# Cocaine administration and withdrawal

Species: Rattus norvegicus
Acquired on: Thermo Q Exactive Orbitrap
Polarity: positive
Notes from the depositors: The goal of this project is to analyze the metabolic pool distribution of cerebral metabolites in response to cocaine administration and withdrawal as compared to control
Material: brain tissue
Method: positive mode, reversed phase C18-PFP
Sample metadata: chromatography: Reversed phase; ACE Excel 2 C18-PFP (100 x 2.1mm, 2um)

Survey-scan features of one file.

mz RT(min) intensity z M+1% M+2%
989.0 4.42 8.6e4 - - -
997.5 4.42 8.2e4 1 67 -
918.8 4.42 3.6e4 - - -
593.6 4.42 2.9e4 - - -
474.0 4.43 1.0e5 1 45 -
816.5 4.43 6.5e4 - - -
614.5 4.43 5.0e4 1 62 -
977.5 4.44 8.3e4 1 76 27
486.3 4.44 6.8e4 - - -
629.2 4.44 4.5e4 - - -
976.9 4.45 1.3e5 - - -
984.1 4.45 1.1e5 - - -
485.0 4.45 8.1e4 - - -
640.5 4.45 6.6e4 - - -
989.7 4.45 4.6e4 1 60 -
991.8 4.45 4.5e4 - - -
634.8 4.45 3.7e4 - - -
957.1 4.45 3.4e4 1 26 -
472.3 4.45 3.0e4 - - -
476.3 4.45 2.9e4 - - -
655.7 4.46 5.6e4 - - -
497.2 4.46 5.4e4 - - -
487.4 4.46 4.9e4 1 46 -
478.7 4.46 3.8e4 - - -
848.3 4.46 3.4e4 - - -
496.1 4.46 9.4e4 - - -
655.1 4.46 6.3e4 - - -
656.8 4.46 4.5e4 - - -
649.5 4.46 4.0e4 - - -
483.2 4.46 3.9e4 - - -
852.5 4.46 2.8e4 - - -
850.9 4.47 3.3e4 - - -
947.1 4.47 3.2e4 - - -
491.9 4.47 2.9e4 - - -
670.1 4.48 9.4e4 - - -
507.1 4.48 8.7e4 - - -
290.2 4.48 7.0e4 - - -
508.2 4.48 6.1e4 - - -
664.2 4.48 4.5e4 - - -
778.3 4.48 4.3e4 - - -
769.8 4.48 4.2e4 - - -
289.1 4.48 4.1e4 - - -
770.6 4.48 4.0e4 - - -
494.2 4.48 3.8e4 - - -
884.0 4.48 3.8e4 - - -
241.4 4.48 3.6e4 - - -
490.1 4.48 3.4e4 - - -
498.4 4.48 3.3e4 1 34 -
291.3 4.48 3.0e4 - - -
746.3 4.48 3.0e4 - - -
758.1 4.48 2.8e4 - - -
204.2 4.49 8.3e4 - - -
986.0 4.49 5.6e4 - - -
884.8 4.49 4.6e4 - - -
783.8 4.49 4.5e4 1 57 -
922.1 4.49 4.4e4 - - -
514.7 4.49 4.3e4 - - -
751.2 4.49 4.0e4 - - -
824.7 4.49 3.8e4 - - -
509.3 4.49 3.6e4 - - -
939.0 4.49 3.3e4 - - -
787.8 4.49 3.2e4 - - -
702.4 4.49 3.0e4 - - -
686.3 4.49 2.9e4 1 48 -
794.2 4.49 2.9e4 - - -
852.1 4.49 2.9e4 - - -
970.4 4.49 2.9e4 - - -
798.5 4.49 1.1e5 - - -
871.4 4.49 1.0e5 1 68 -
865.7 4.49 9.7e4 1 44 -
813.3 4.49 9.6e4 1 67 -
811.1 4.49 9.4e4 1 72 -
518.0 4.49 9.1e4 1 45 -
816.4 4.49 9.0e4 - - -
876.6 4.49 8.1e4 - - -
819.0 4.49 7.7e4 1 67 -
886.3 4.49 7.3e4 1 72 -
684.6 4.49 6.4e4 - - -
878.7 4.49 5.6e4 1 86 -
821.1 4.49 5.2e4 1 66 -
702.8 4.49 5.2e4 - - -
870.7 4.49 4.7e4 - - -
808.2 4.49 4.0e4 - - -
500.9 4.49 3.9e4 - - -
818.2 4.49 3.6e4 - - -
858.5 4.49 3.6e4 1 60 -
513.8 4.49 3.3e4 - - -
826.7 4.49 3.2e4 - - -
931.7 4.49 3.1e4 - - -
822.6 4.49 3.1e4 - - -
833.8 4.49 2.9e4 - - -
673.2 4.49 2.9e4 - - -
943.1 4.49 2.8e4 - - -
803.1 4.50 9.6e4 1 61 -
805.4 4.50 7.4e4 1 38 -
464.7 4.50 4.8e4 - - -
284.1 4.50 4.6e4 - - -
511.7 4.50 4.6e4 - - -
837.6 4.50 4.6e4 - - -
940.3 4.50 4.4e4 - - -
874.4 4.50 4.0e4 - - -
830.3 4.50 3.4e4 - - -
890.6 4.50 3.4e4 1 49 -
878.3 4.50 3.3e4 - - -
862.9 4.50 3.3e4 - - -
841.5 4.50 3.1e4 - - -
892.2 4.50 3.1e4 - - -
823.8 4.50 3.0e4 - - -
247.1 4.51 1.2e5 1 28 -
699.4 4.51 7.3e4 - - -
254.9 4.51 6.6e4 - - -
530.1 4.51 5.9e4 - - -
529.1 4.51 5.7e4 - - -
831.4 4.51 5.5e4 - - -
842.2 4.51 5.3e4 1 72 -
868.3 4.51 4.3e4 - - -
520.4 4.51 4.3e4 1 28 -
512.2 4.51 3.9e4 - - -
94.3 4.51 3.4e4 - - -
862.3 4.51 3.2e4 - - -
516.2 4.51 3.1e4 - - -
713.9 4.51 8.3e4 - - -
876.2 4.51 8.0e4 - - -
465.8 4.51 6.2e4 - - -
389.3 4.51 4.7e4 1 36 -
470.5 4.51 4.3e4 - - -
531.5 4.51 4.1e4 1 35 -
536.6 4.51 3.7e4 - - -
115.2 4.51 3.6e4 - - -
523.0 4.51 3.4e4 - - -
860.7 4.51 3.0e4 1 71 -
540.1 4.52 1.2e5 1 39 -
255.3 4.52 5.7e4 - - -
449.3 4.52 5.6e4 - - -
448.3 4.52 3.7e4 - - -
450.2 4.52 3.6e4 1 45 -
384.2 4.52 2.9e4 - - -
536.0 4.52 2.8e4 - - -
210.2 4.53 1.3e5 - - -
208.2 4.53 1.2e5 - - -
551.0 4.53 1.1e5 1 43 -
433.5 4.53 9.2e4 - - -
231.2 4.53 8.5e4 - - -
728.6 4.53 6.7e4 - - -
268.2 4.53 5.3e4 - - -
232.2 4.53 3.7e4 - - -
533.5 4.53 3.6e4 - - -
432.2 4.53 3.5e4 - - -
340.0 4.53 3.1e4 - - -
542.4 4.53 5.1e4 - - -
160.3 4.53 4.8e4 - - -
795.7 4.53 4.7e4 - - -
552.5 4.53 4.1e4 - - -
538.2 4.53 3.8e4 - - -
969.6 4.53 3.6e4 - - -
546.6 4.53 3.4e4 - - -
547.4 4.53 3.3e4 - - -
795.0 4.53 3.1e4 - - -
549.3 4.54 6.0e4 - - -
544.9 4.54 3.7e4 - - -
562.1 4.55 8.3e4 1 54 -
743.4 4.55 5.0e4 - - -
553.5 4.55 4.3e4 - - -
989.0 4.55 4.1e4 - - -
573.0 4.55 7.4e4 1 34 -
568.9 4.55 4.5e4 - - -
556.0 4.55 3.3e4 1 40 -
558.4 4.55 2.8e4 - - -
95.0 4.56 7.0e4 - - -
330.9 4.56 5.9e4 - - -
314.2 4.56 5.8e4 - - -
950.7 4.56 4.5e4 - - -
564.0 4.56 4.2e4 - - -
932.6 4.56 4.1e4 - - -
332.0 4.56 3.5e4 1 31 -
759.7 4.56 3.3e4 - - -
574.8 4.56 3.3e4 - - -
560.1 4.56 3.0e4 - - -
268.4 4.56 3.0e4 - - -
504.2 4.56 2.9e4 - - -
315.1 4.56 2.8e4 - - -
584.1 4.57 6.9e4 1 60 -
901.3 4.57 3.6e4 - - -
239.2 4.57 3.5e4 - - -
571.1 4.57 3.4e4 - - -
902.7 4.57 3.2e4 - - -
772.4 4.57 3.2e4 - - -
192.2 4.58 1.2e5 - - -
595.1 4.58 7.2e4 - - -
596.4 4.58 3.4e4 - - -
261.2 4.58 3.4e4 - - -
581.9 4.58 3.0e4 - - -
193.3 4.58 2.9e4 - - -
833.3 4.58 2.9e4 - - -
577.9 4.58 2.8e4 - - -
257.1 4.58 2.8e4 - - -
821.8 4.58 6.2e4 1 28 -
895.2 4.58 4.9e4 1 81 -
827.4 4.58 4.7e4 - - -
843.6 4.58 3.6e4 - - -
